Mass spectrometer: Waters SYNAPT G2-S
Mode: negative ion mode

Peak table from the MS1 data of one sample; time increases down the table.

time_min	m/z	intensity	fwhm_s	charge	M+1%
4.83	399.833	1.9e2	7	-	-
4.84	466.888	7.4e2	11	-	-
4.84	167.919	3.5e2	9	-	-
4.84	292.987	3.4e2	23	-	-
4.84	646.855	2.9e2	23	-	-
4.84	400.868	2.8e2	9	-	-
4.84	616.823	2.4e2	6	-	-
4.84	716.811	2.1e2	7	-	-
4.84	246.887	2.0e2	10	-	-
4.84	186.940	2.0e2	10	-	-
4.86	528.859	5.5e2	35	-	-
4.86	410.857	2.6e2	8	-	-
4.86	487.224	2.4e2	14	-	-
4.86	344.936	2.3e2	13	-	-
4.86	384.873	1.7e2	12	-	-
4.88	578.867	4.9e2	30	-	-
4.88	602.861	3.5e2	10	-	-
4.88	512.876	3.1e2	37	-	-
4.88	458.879	2.9e2	34	-	-
4.88	670.847	2.2e2	11	-	-
4.88	391.207	2.1e2	16	-	-
4.88	906.740	2.0e2	7	-	-
4.88	543.821	1.8e2	7	-	-
4.90	722.830	5.2e2	15	-	-
4.90	358.936	3.8e2	18	-	-
4.90	176.960	3.2e2	14	-	-
4.90	228.890	2.9e2	5	-	-
4.90	566.812	2.8e2	18	-	-
4.90	132.868	1.9e2	14	-	-
4.90	230.955	1.8e2	14	-	-
4.90	196.921	1.7e2	9	-	-
4.91	258.917	4.1e2	12	-	-
4.91	434.905	3.8e2	17	-	-
4.91	322.897	3.5e2	16	-	-
4.91	664.831	3.2e2	45	-	-
4.91	750.793	3.0e2	11	-	-
4.91	447.840	1.5e2	10	-	-
4.91	712.811	1.4e2	10	-	-
4.93	366.929	8.0e2	57	-	-
4.93	308.917	5.4e2	25	-	-
4.93	271.874	4.4e2	39	-	-
4.93	212.980	4.1e2	27	-	-
4.93	420.905	3.7e2	25	-	-
4.93	344.875	3.6e2	9	-	-
4.93	498.823	3.6e2	16	-	-
4.93	796.829	2.6e2	19	-	-
4.93	87.009	2.3e2	8	-	-
4.93	262.851	2.2e2	17	-	-
4.93	694.791	2.1e2	10	-	-
4.93	928.721	1.7e2	8	-	-
4.95	526.864	3.2e2	41	-	-
4.95	322.912	2.7e2	15	-	-
4.95	329.871	2.1e2	20	-	-
4.95	597.777	2.0e2	10	-	-
4.98	435.854	4.9e2	15	-	-
4.98	256.908	3.8e2	20	-	-
4.98	311.933	3.7e2	14	-	-
4.98	246.920	3.3e2	53	-	-
4.98	676.829	2.2e2	14	-	-
4.98	508.839	2.2e2	12	-	-
4.98	724.878	2.0e2	11	-	-
4.98	520.842	1.8e2	8	-	-
4.99	390.889	3.2e2	8	-	-
4.99	242.872	2.4e2	5	-	-
4.99	211.907	2.4e2	15	-	-
4.99	94.981	2.2e2	12	-	-
4.99	608.842	2.1e2	14	-	-
4.99	678.789	2.0e2	10	-	-
4.99	760.819	1.9e2	16	-	-
5.01	385.190	3.7e2	28	-	-
5.01	576.865	3.1e2	10	-	-
5.01	166.925	3.0e2	14	-	-
5.01	317.881	2.9e2	40	-	-
5.01	316.887	2.9e2	22	-	-
5.01	678.807	1.5e2	4	-	-
5.03	374.905	7.7e2	25	-	-
5.03	534.837	3.8e2	27	-	-
5.03	396.890	3.0e2	25	-	-
5.03	160.977	2.7e2	5	-	-
5.03	250.964	2.6e2	15	-	-
5.03	159.894	2.4e2	17	-	-
5.03	556.858	1.9e2	14	-	-
5.03	655.839	1.7e2	8	-	-
5.03	530.861	1.7e2	15	-	-
5.04	280.966	4.7e2	23	-	-
5.04	482.853	4.6e2	28	-	-
5.04	610.808	4.4e2	23	-	-
5.04	692.829	3.1e2	45	-	-
5.04	790.812	3.0e2	36	-	-
5.04	634.797	2.6e2	27	-	-
5.04	738.791	2.5e2	12	-	-
5.04	604.826	2.2e2	12	-	-
5.06	102.972	4.7e2	47	-	-
5.06	376.905	4.6e2	10	-	-
5.06	534.868	3.6e2	10	-	-
5.06	596.812	2.0e2	25	-	-
5.06	838.761	1.8e2	7	-	-
5.06	760.748	1.4e2	9	-	-
5.06	390.884	1.3e2	10	-	-
5.06	896.782	1.3e2	4	-	-
5.08	426.922	5.8e2	51	-	-
5.08	113.989	4.3e2	12	-	-
5.08	216.943	3.9e2	5	-	-
5.08	519.869	2.7e2	40	-	-
5.08	644.845	2.3e2	14	-	-
5.08	528.824	2.2e2	21	-	-
5.08	344.935	2.0e2	5	-	-
5.10	440.852	3.1e2	14	-	-
5.10	548.854	3.1e2	17	-	-
5.10	646.853	3.1e2	9	-	-
5.10	460.836	2.6e2	44	-	-
5.10	290.889	2.4e2	11	-	-
5.10	582.843	2.0e2	14	-	-
5.10	806.776	1.8e2	8	-	-
5.11	428.899	6.1e2	17	-	-
5.11	728.845	4.1e2	64	-	-
5.11	322.859	3.3e2	11	-	-
5.11	390.898	2.9e2	11	-	-
5.11	533.836	2.6e2	10	-	-
5.11	822.784	2.3e2	18	-	-
5.11	194.941	1.8e2	14	-	-
5.11	239.870	1.6e2	12	-	-
5.13	444.865	5.1e2	9	-	-
5.13	308.893	4.3e2	12	-	-
5.13	244.888	4.3e2	39	-	-
5.13	162.956	3.5e2	13	-	-
5.13	196.919	3.2e2	10	-	-
5.13	276.947	2.5e2	16	-	-
5.13	604.867	2.4e2	10	-	-
5.13	630.885	1.8e2	8	-	-
5.16	521.912	4.3e2	21	-	-
5.16	792.856	3.1e2	6	-	-
5.16	624.841	3.0e2	23	-	-
5.16	754.806	2.7e2	12	-	-
5.16	320.925	2.6e2	31	-	-
5.16	587.857	2.6e2	24	-	-
5.16	556.880	2.5e2	41	-	-
5.16	384.876	2.5e2	22	-	-
5.16	520.867	2.4e2	16	-	-
5.16	324.865	2.3e2	14	-	-
5.16	468.852	2.1e2	33	-	-
5.18	256.236	7.0e2	17	-	-
5.18	352.919	4.5e2	26	-	-
5.18	190.929	3.7e2	22	-	-
5.18	544.825	3.2e2	41	-	-
5.18	184.950	2.7e2	10	-	-
5.18	227.884	2.4e2	11	-	-
5.18	358.932	2.3e2	5	-	-
5.18	864.816	2.3e2	12	-	-
5.18	662.839	1.4e2	8	-	-
5.19	256.910	4.2e2	47	-	-
5.19	162.894	4.0e2	18	-	-
5.19	595.168	2.5e2	11	-	-
5.19	670.848	2.4e2	6	-	-
5.19	380.919	2.1e2	18	-	-
5.19	680.803	2.0e2	11	-	-
5.19	362.851	1.8e2	15	-	-
5.19	758.810	1.3e2	12	-	-
5.21	114.990	4.2e2	6	-	-
5.21	498.828	2.5e2	6	-	-
5.21	332.921	2.2e2	18	-	-
5.21	210.904	2.1e2	11	-	-
5.21	344.874	1.8e2	9	-	-
5.21	329.872	1.7e2	14	-	-
5.21	354.894	1.5e2	11	-	-
5.23	502.901	5.8e2	45	-	-
5.23	760.815	2.7e2	16	-	-
5.23	258.915	2.5e2	17	-	-
5.23	576.826	2.4e2	22	-	-
5.23	136.936	2.4e2	14	-	-
5.23	288.913	2.0e2	16	-	-
5.23	186.113	1.6e2	4	-	-
5.24	385.937	4.1e2	17	-	-
5.24	488.892	4.0e2	6	-	-
5.24	340.865	3.3e2	11	-	-
5.24	594.852	3.0e2	8	-	-
5.24	626.871	2.3e2	23	-	-
5.24	291.883	1.7e2	14	-	-
5.24	391.206	1.6e2	24	-	-
5.26	214.914	3.6e2	21	-	-
5.26	618.835	3.2e2	15	-	-
5.26	244.884	3.2e2	11	-	-
5.26	570.889	3.1e2	26	-	-
5.26	572.852	3.0e2	14	-	-
5.26	392.847	2.9e2	7	-	-
5.26	234.933	1.8e2	17	-	-
5.28	328.903	3.3e2	39	-	-
5.28	160.893	3.2e2	22	-	-
5.28	648.818	2.6e2	24	-	-
5.28	596.809	2.5e2	7	-	-
5.28	322.863	2.5e2	15	-	-
5.28	623.198	1.9e2	8	-	-
5.28	682.802	1.8e2	10	-	-
5.28	490.802	1.8e2	10	-	-
5.28	365.886	1.6e2	12	-	-
5.30	442.896	5.4e2	7	-	-
5.30	478.841	2.5e2	7	-	-
5.30	390.878	2.0e2	7	-	-
5.30	748.789	1.8e2	18	-	-
5.31	324.223	2.2e2	11	-	-
